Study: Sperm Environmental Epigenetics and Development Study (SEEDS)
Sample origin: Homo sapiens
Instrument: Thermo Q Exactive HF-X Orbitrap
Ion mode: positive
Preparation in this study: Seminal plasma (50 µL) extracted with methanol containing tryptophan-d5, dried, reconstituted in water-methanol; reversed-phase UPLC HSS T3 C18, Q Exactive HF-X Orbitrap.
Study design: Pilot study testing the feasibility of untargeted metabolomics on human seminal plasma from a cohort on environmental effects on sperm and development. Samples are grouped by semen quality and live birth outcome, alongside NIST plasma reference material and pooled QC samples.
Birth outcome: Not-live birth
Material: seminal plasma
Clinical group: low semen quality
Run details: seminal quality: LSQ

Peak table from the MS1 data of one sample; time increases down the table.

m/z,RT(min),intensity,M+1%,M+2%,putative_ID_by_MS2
335.222,12.20,1.1e8,21,-,
299.201,12.20,8.1e7,-,-,C20H27O2+
329.172,12.20,4.0e7,-,-,
149.012,12.23,8.8e7,-,-,
163.977,12.33,2.5e7,-,-,
290.269,12.33,2.1e7,-,-,C16H36NO3+
348.990,12.38,2.9e7,9,92,
377.230,12.41,1.9e8,-,-,
288.290,12.45,9.6e7,17,1,
196.003,12.45,2.4e7,-,-,
149.012,12.48,9.1e7,-,-,
116.986,12.53,5.6e7,-,-,
118.123,12.56,2.8e7,-,-,
139.073,12.69,8.1e7,-,-,
116.986,12.69,5.7e7,-,-,
288.290,12.71,8.8e7,17,-,
357.204,12.71,2.0e7,22,-,
249.110,12.74,5.9e7,13,-,
195.102,12.74,2.3e7,-,-,
172.170,12.79,2.7e7,-,-,
149.012,12.81,1.0e8,-,-,
151.005,12.81,2.4e7,-,-,
118.979,12.84,2.0e7,-,-,
118.123,12.86,3.3e7,-,-,
335.222,12.86,2.8e7,21,-,
149.012,12.89,1.0e8,-,-,
116.986,12.89,5.8e7,-,-,
357.204,13.02,2.7e8,21,2,
317.211,13.02,1.3e8,22,-,
335.222,13.02,1.2e8,22,-,
299.201,13.02,2.5e7,21,-,
116.986,13.04,5.3e7,-,-,
239.162,13.10,4.5e7,12,-,
120.979,13.10,2.5e7,-,-,
359.219,13.15,1.2e8,21,2,
337.237,13.15,5.3e7,22,-,C20H33O4+
319.227,13.15,3.3e7,21,-,
301.216,13.15,2.1e7,20,-,
139.073,13.17,8.1e7,-,-,
134.118,13.20,1.9e7,-,-,
116.986,13.25,5.5e7,-,-,
316.321,13.43,5.8e7,21,-,
120.980,13.43,2.7e7,-,-,
118.979,13.43,2.1e7,-,-,
149.012,13.46,1.0e8,-,-,
139.073,13.46,8.9e7,-,-,
116.986,13.49,5.4e7,-,-,
118.123,13.49,3.2e7,-,-,
240.232,13.51,3.0e7,-,-,C15H30NO+
149.012,13.54,9.0e7,-,-,
149.012,13.62,1.0e8,-,-,
139.073,13.62,8.8e7,-,-,
118.123,13.62,3.5e7,-,-,
134.118,13.62,2.0e7,-,-,
316.321,13.64,4.2e7,20,-,
120.980,13.64,2.7e7,-,-,
149.012,13.77,9.3e7,-,-,
120.980,13.77,2.5e7,-,-,
139.073,13.82,9.1e7,-,-,
116.986,13.85,5.4e7,-,-,
235.169,13.85,2.8e7,15,-,
118.979,13.87,2.0e7,-,-,
120.980,13.90,2.8e7,-,-,
149.012,13.92,1.0e8,-,-,
139.073,13.92,9.5e7,-,-,
151.005,13.92,2.4e7,2,-,
168.980,13.92,2.3e7,-,-,
134.118,13.92,2.3e7,-,-,
120.980,13.98,2.8e7,-,-,
118.123,14.06,3.6e7,-,-,
116.986,14.11,4.8e7,-,-,
120.980,14.11,3.0e7,-,-,
168.980,14.11,2.4e7,-,-,
118.979,14.11,2.0e7,-,-,
149.012,14.13,9.4e7,-,-,
139.073,14.13,9.4e7,7,-,
151.005,14.13,2.4e7,-,-,
118.979,14.16,1.9e7,-,-,
120.980,14.27,2.8e7,-,-,
335.125,14.32,1.0e8,20,-,
149.023,14.32,2.6e7,-,-,
151.005,14.35,2.1e7,-,-,
301.141,14.40,1.6e8,17,1,
163.039,14.40,3.0e7,9,-,
181.050,14.40,2.9e7,9,-,
279.159,14.40,2.5e7,17,-,
116.986,14.42,4.1e7,-,-,
149.012,14.45,8.2e7,-,-,
134.118,14.45,2.3e7,-,-,
120.980,14.53,3.1e7,-,-,
118.123,14.58,4.0e7,-,-,
120.980,14.63,3.3e7,-,-,
297.204,14.63,1.9e7,-,-,
139.073,14.69,9.0e7,-,-,
149.012,14.82,7.5e7,-,-,
134.118,14.82,2.5e7,-,-,
118.123,14.95,4.3e7,-,-,
134.118,14.98,2.6e7,-,-,
118.123,15.00,4.2e7,-,-,
151.005,15.00,2.2e7,-,-,
309.204,15.03,6.1e7,-,-,
139.073,15.16,8.0e7,-,-,
87.081,15.24,3.6e7,-,-,
168.980,15.32,2.8e7,-,-,
120.980,15.35,3.6e7,-,-,
134.118,15.35,2.8e7,-,-,
151.005,15.35,2.3e7,-,-,
139.073,15.48,8.1e7,-,-,
325.235,15.53,2.3e8,-,-,
285.242,15.53,3.6e7,-,-,C17H33O3+
139.073,15.58,7.2e7,-,-,
496.340,15.66,4.4e7,-,-,LPC 16:0; C24H50NO7P [M+H]+
120.980,15.71,3.2e7,-,-,
168.980,15.82,3.0e7,-,-,
151.005,15.82,2.0e7,-,-,
339.251,15.87,1.9e7,-,-,
166.985,15.90,7.6e7,-,-,
118.123,15.90,5.2e7,-,-,
151.005,15.90,2.1e7,-,-,
87.081,15.93,7.2e7,-,-,
120.980,15.93,3.8e7,-,-,
87.081,16.01,6.1e7,-,-,
118.123,16.03,5.5e7,-,-,
134.118,16.03,3.5e7,-,-,
353.266,16.06,5.5e8,-,-,
120.979,16.06,3.8e7,-,-,
167.983,16.11,2.7e7,-,-,
129.030,16.11,2.1e7,-,-,
101.096,16.14,2.1e7,-,-,
353.266,16.18,3.3e9,21,2,
313.274,16.18,1.1e9,20,2,
331.284,16.18,6.4e8,21,-,
239.237,16.18,9.6e7,-,-,C16H31O+
271.263,16.18,4.7e7,-,-,C17H35O2+
88.315,16.18,3.2e7,-,-,
95.086,16.18,2.7e7,-,-,
525.380,16.18,2.0e7,22,-,
134.118,16.23,3.1e7,-,-,
139.073,16.25,5.2e7,-,-,
87.081,16.38,8.7e7,-,-,
379.282,16.38,8.0e7,22,-,
164.985,16.41,5.2e7,-,-,
139.073,16.46,3.6e7,-,-,
101.096,16.46,2.9e7,-,-,
367.282,16.46,2.7e7,21,-,
118.123,16.49,6.6e7,-,-,
120.979,16.49,4.8e7,-,-,
134.118,16.49,4.2e7,-,-,
122.975,16.49,2.0e7,-,-,
118.123,16.62,6.8e7,-,-,
168.980,16.62,4.1e7,-,-,
381.297,16.70,3.3e9,23,3,
341.305,16.70,3.2e8,23,2,
359.315,16.70,2.0e8,25,-,
739.606,16.70,6.5e7,45,-,
95.323,16.70,3.3e7,-,-,
267.268,16.70,3.1e7,-,-,C18H35O+
376.342,16.70,2.3e7,-,-,C21H46NO4+
164.985,16.72,3.7e7,-,-,
122.975,16.74,2.1e7,-,-,
120.980,16.77,5.6e7,-,-,
139.073,16.80,3.3e7,-,-,
129.030,16.80,2.9e7,-,-,
199.011,16.83,2.9e7,-,-,
413.266,16.88,2.1e8,26,-,
391.284,16.88,3.1e7,-,-,
163.039,16.88,2.8e7,-,-,
181.050,16.88,2.7e7,-,-,
393.297,16.90,2.3e7,-,-,
87.081,16.93,9.4e7,-,-,
134.118,16.93,4.9e7,-,-,
122.975,16.93,3.1e7,-,-,
101.096,16.93,2.8e7,-,-,
121.987,16.93,2.1e7,-,-,
167.983,16.96,1.1e8,3,-,
118.123,17.09,9.4e7,-,-,
409.329,17.09,6.3e7,-,-,
134.118,17.09,5.6e7,-,-,
122.975,17.09,3.8e7,-,-,
151.005,17.19,2.0e7,-,-,
118.123,17.22,8.0e7,-,-,
441.298,17.25,1.1e8,29,4,
121.987,17.25,2.7e7,-,-,
122.975,17.27,4.1e7,-,-,
129.030,17.27,2.8e7,-,-,
166.985,17.30,2.3e8,3,-,
120.980,17.30,1.1e8,-,-,
164.985,17.30,6.4e7,-,-,
134.118,17.30,5.8e7,-,-,
87.080,17.33,8.2e7,-,-,
153.006,17.33,2.2e7,-,-,
87.081,17.38,8.1e7,-,-,
129.030,17.51,2.9e7,-,-,
134.959,17.51,1.9e7,-,-,
167.983,17.54,1.5e8,-,-,
168.980,17.54,9.1e7,-,-,
122.975,17.54,4.5e7,-,-,
192.008,17.54,3.2e7,-,-,
120.980,17.59,1.1e8,-,-,
118.123,17.59,1.0e8,-,-,
